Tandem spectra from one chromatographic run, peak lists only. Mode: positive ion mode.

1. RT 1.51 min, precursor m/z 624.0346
# 20-100%
622.0280
# 5-20%
475.9899 477.9888 540.0082 558.0208
# 0-5%
329.9514 393.9723 413.9771 455.9869 624.0316

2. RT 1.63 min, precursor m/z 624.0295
# 20-100%
622.0311
# 5-20%
393.9706 475.9904 540.0070
# 0-5%
331.9507 415.9653 457.9854 477.9896 558.0188 624.0358

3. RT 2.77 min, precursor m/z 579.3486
# 20-100%
579.3472
# 5-20%
168.0982 170.9944 180.1169 223.1742 304.2686 327.2238 328.2329 576.4132 577.4184

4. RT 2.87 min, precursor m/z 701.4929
# 20-100%
327.2249 328.2292 373.2306 374.2330
# 5-20%
325.2034 351.2484 371.1595 371.2285 375.2432
# 0-5%
132.0579

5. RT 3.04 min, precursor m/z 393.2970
# 20-100%
149.0229 313.1657
# 5-20%
126.9660 134.0940 150.0217 167.0523 170.9938 173.0113 199.0309 263.1763

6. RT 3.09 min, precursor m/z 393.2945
# 20-100%
149.0225 150.0234 170.9932 174.9875
# 5-20%
126.9661 181.0497 184.9797 185.0134 189.0037 203.0220

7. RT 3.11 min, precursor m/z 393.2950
# 20-100%
149.0226 158.9931 173.0091
# 5-20%
150.0245 170.9923 174.9908 187.0234 198.9976 349.1864 393.2893

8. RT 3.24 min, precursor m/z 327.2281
# 20-100%
192.8710 215.8914 217.8857 222.8657 230.8653 233.8976 243.8802 246.8802 256.8861 327.2253

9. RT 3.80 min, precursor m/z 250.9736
# 20-100%
115.9589
# 5-20%
113.9624 116.9623 117.9589 128.8689 133.9700 138.9718 165.9536 178.1142 185.9310

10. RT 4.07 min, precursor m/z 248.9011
# 20-100%
115.9599 133.9705
# 5-20%
113.9657 114.9638 124.0880 131.9758 146.9060 148.0864 167.9199 168.9112

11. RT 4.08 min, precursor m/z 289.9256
# 20-100%
113.9633 114.9611 115.9594 133.9708 157.8982 172.8637 174.8968 208.8882 227.9569
# 5-20%
202.8932

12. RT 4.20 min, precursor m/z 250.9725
# 20-100%
115.9594 133.9711
# 5-20%
113.9634 117.9599 135.9885 156.9842 165.9587 167.9161 224.0636 248.9130

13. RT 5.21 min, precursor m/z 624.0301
# 20-100%
622.0283
# 5-20%
477.9903 540.0031 558.0129
# 0-5%
393.9670 413.9697 415.9767 455.9828 475.9889 622.1572

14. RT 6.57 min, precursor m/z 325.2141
# 20-100%
150.0232 325.2161
# 5-20%
145.0930 185.0116 200.0060 206.9183 209.1546 257.1976 270.2900 283.1687

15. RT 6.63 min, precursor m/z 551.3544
# 20-100%
551.3560
# 5-20%
179.1105 215.0794 249.1816 267.1422 277.2253 323.2453 380.3221 397.3083 548.8094

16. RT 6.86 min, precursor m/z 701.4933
# 20-100%
327.2276 328.2288 373.2322 374.2348
# 5-20%
351.2503 375.2443
# 0-5%
325.2126 371.2558 372.2623 374.2966

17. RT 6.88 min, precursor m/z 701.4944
# 20-100%
327.2289 373.2324 374.2364
# 5-20%
264.3061 270.2151 328.2266 371.1639 371.2121 371.2535 375.2505

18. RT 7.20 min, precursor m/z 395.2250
# 20-100%
158.9940 170.9944 173.0081 174.9889 176.9850 184.9880 185.0094 189.0069 191.0031 199.0038

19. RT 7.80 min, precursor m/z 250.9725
# 20-100%
115.9595
# 5-20%
97.9924 113.9633 133.9690 190.8731 192.9345 208.8841 226.9469
# 0-5%
121.0752 190.9005

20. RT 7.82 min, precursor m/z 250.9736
# 20-100%
115.9599 133.9695
# 5-20%
113.9645 114.9627 116.9627 117.9606 138.9647 167.9130 178.9188 206.8951

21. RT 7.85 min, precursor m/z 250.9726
# 20-100%
113.9630 115.9591 133.9693
# 5-20%
92.9937 106.8794 114.9717 117.9608 151.9812 167.9178 195.8722

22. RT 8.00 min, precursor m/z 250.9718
# 20-100%
115.9592 133.9725
# 5-20%
116.9619 117.9587 117.9991 134.9711 152.9475 155.9780 167.9209 188.9793

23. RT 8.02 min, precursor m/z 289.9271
# 20-100%
113.9638 115.9597 133.9689
# 5-20%
79.9034 146.9024 156.8905 162.8823 192.9085 201.8909 202.8945

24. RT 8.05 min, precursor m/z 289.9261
# 20-100%
113.9649 115.9595 133.9705 201.8925
# 5-20%
134.9716 157.8963 174.8981 190.8702 197.9337 226.8897

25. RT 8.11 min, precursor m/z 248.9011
# 20-100%
115.9593 133.9682
# 5-20%
112.9939 113.9626 131.9753 132.9711 167.9141 182.9966 185.9339 192.9105

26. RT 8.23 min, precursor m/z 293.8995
# 20-100%
115.9601 116.9606 133.9706 140.9997
# 5-20%
97.9915 117.9596 117.9966 227.9563 229.0269 229.9594

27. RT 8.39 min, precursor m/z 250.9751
# 20-100%
115.9593
# 5-20%
97.9893 117.9935 130.9162 133.9706 157.9278 170.9567 189.0065 221.0772 228.9521

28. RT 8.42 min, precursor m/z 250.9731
# 20-100%
113.9628 115.9592 133.9710
# 5-20%
99.9875 113.9785 114.9611 152.9478 167.9137 182.8728 183.9362

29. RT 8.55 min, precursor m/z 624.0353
# 20-100%
540.0040 622.0297
# 5-20%
455.9874 477.9885 558.0104 624.0363
# 0-5%
125.9909 393.9702 475.9933 541.0000

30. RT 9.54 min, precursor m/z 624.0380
# 20-100%
622.0286
# 5-20%
475.9920 477.9934 540.0043
# 0-5%
393.9731 413.9854 415.9738 455.9918 558.0150 624.0330

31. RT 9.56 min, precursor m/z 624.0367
# 20-100%
622.0273
# 5-20%
393.9681 455.9906 477.9908 540.0040 558.0138
# 0-5%
331.9537 415.9690 475.9982 624.0310

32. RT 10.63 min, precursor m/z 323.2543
# 20-100%
107.0861 109.1010 149.0236 161.1310 171.1139 187.1496 227.1745 269.2171 277.1191 287.2327

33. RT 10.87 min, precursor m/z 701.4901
# 20-100%
327.2263 328.2284 373.2314
# 5-20%
184.1219 351.2507 371.1540 371.2512 372.2431 374.2381 375.2401

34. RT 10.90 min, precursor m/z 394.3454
# 20-100%
134.0962 152.9956 394.3442
# 5-20%
99.0486 146.1334 156.9772 174.9863 181.0491 219.2187 304.2309

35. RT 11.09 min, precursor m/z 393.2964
# 20-100%
149.0235 150.0263
# 5-20%
98.9612 117.0666 187.0001 203.0246 213.0788 220.8905 313.1689 391.1959

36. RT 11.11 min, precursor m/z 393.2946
# 20-100%
149.0213 150.0266 173.0107 184.9810 185.0108
# 5-20%
145.0168 158.9906 191.0295 310.1740 393.2985

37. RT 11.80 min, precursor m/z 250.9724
# 20-100%
115.9602 133.9679
# 5-20%
69.0435 113.9654 114.9618 116.9645 134.9732 151.9822 185.9247 186.9336

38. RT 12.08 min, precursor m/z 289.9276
# 20-100%
113.9632 115.9583 133.9677 143.8798 174.8996
# 5-20%
156.8878 157.8976 172.8618 190.8685 208.8810

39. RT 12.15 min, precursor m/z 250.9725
# 20-100%
115.9593 133.9694
# 5-20%
97.9935 105.8524 116.9640 117.9590 150.9841 167.9189 168.9217 203.9370

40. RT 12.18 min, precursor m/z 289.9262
# 20-100%
115.9587 133.9700
# 5-20%
107.0459 113.9637 156.8981 157.8981 160.9673 190.8679 219.8943 227.9579

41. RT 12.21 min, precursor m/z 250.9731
# 20-100%
115.9590
# 5-20%
114.9640 116.9594 119.8761 124.0844 132.9719 133.9688 149.9063 177.9134 226.9408

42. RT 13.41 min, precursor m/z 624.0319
# 20-100%
622.0281
# 5-20%
393.9723 477.9897 540.0057 558.0142
# 0-5%
353.9613 416.9648 455.9919 475.9941 541.0108

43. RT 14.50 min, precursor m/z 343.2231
# 20-100%
105.0350 343.2206
# 5-20%
163.0735 163.1010 179.1419 267.2032 269.2020 281.8581 283.2046 341.3647

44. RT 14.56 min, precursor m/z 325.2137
# 20-100%
325.2106
# 5-20%
119.0851 135.0558 149.0175 165.1707 183.1140 202.8548 204.0712 207.1180 323.1916

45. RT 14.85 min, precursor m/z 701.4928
# 20-100%
327.2263 373.2307 374.2386
# 5-20%
90.9749 328.2290 351.2485 375.2435
# 0-5%
371.2514 372.2461 375.1293

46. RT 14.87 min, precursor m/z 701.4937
# 20-100%
327.2270 328.2289 373.2325
# 5-20%
327.2718 329.2328 347.0366 371.1643 371.2482 373.3016 374.2333

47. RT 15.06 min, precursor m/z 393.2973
# 20-100%
149.0238 167.0333
# 5-20%
140.9983 156.9748 169.0276 170.9955 173.0013 174.9951 185.0075 189.0033

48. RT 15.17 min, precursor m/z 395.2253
# 20-100%
158.9973 170.9947 173.0108 174.9904 176.9865 181.0529 184.9849 185.0120 189.0055 191.0001

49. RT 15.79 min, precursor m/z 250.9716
# 20-100%
115.9594 133.9703
# 5-20%
97.9898 113.9639 117.9590 141.9566 167.9170 190.9344 191.8815 229.9593

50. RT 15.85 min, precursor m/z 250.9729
# 20-100%
115.9588 133.9697
# 5-20%
113.9654 114.9576 116.9613 159.1167 161.9070 167.9117 185.9269 196.9148

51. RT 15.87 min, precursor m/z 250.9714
# 20-100%
115.9603 133.9697
# 5-20%
112.9032 116.9593 117.9644 137.9591 149.9090 150.9427 167.9208 168.9174

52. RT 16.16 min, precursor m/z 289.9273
# 20-100%
115.9591
# 5-20%
113.9639 133.9711 156.8911 172.8698 174.9001 176.9751 190.8684 226.8938 237.9029

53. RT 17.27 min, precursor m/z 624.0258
# 20-100%
622.0280
# 5-20%
477.9909 540.0065
# 0-5%
250.9137 351.9555 415.9695 475.9984 541.0030 558.0190 624.0335

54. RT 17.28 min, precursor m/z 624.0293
# 20-100%
622.0293
# 5-20%
413.9716 477.9879 540.0082
# 0-5%
415.9767 455.9858 475.9925 541.0101 558.0137 624.0256

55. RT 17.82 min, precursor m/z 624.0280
# 20-100%
622.0279
# 5-20%
475.9942 477.9845 540.0085
# 0-5%
331.9532 415.9682 455.9882 558.0065 602.0280 624.0350

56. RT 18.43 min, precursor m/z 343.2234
# 20-100%
343.2273
# 5-20%
129.0672 152.0904 171.0238 173.0993 185.0084 223.0357 258.9637 277.1172 278.1307

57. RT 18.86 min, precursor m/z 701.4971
# 20-100%
327.2275 328.2307 373.2335 374.2385
# 5-20%
329.2366 351.2546 371.1597 373.1589 374.2988 375.2382

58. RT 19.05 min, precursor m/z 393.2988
# 20-100%
149.0238 150.0252 167.0374 170.9935
# 5-20%
158.9977 173.0108 184.9868 185.0057 327.2230 393.3047

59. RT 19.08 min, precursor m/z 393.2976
# 20-100%
149.0234
# 5-20%
116.9713 158.9949 170.9911 174.9910 177.0072 179.0343 183.1393 189.0076 393.3015

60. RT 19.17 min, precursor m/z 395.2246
# 20-100%
142.9979 158.9951 170.9962 173.0108 174.9911 176.9867 185.0114 189.0044 313.1660 331.1777

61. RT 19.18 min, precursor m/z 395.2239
# 20-100%
131.0003 158.9945 170.9949 173.0108 174.9889 184.9860 185.0110 189.0052 199.0002 313.1665

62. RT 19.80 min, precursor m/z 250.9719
# 20-100%
115.9592 133.9679
# 5-20%
113.9635 114.9625 116.9591 117.9591 134.9728 145.9728 165.8844 185.9272

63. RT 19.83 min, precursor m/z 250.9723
# 20-100%
113.9658 115.9589 133.9702
# 5-20%
108.9568 114.9590 116.0043 126.0295 185.9290 187.9695 224.8884

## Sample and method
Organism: Homo sapiens
Acquired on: maXis
Study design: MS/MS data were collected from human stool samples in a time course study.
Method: maXis instrument, MS/MS
Material: stool
Dataset: Human Stool Study from Human Stool
Tags: Human, Time Course, Stool
Accession: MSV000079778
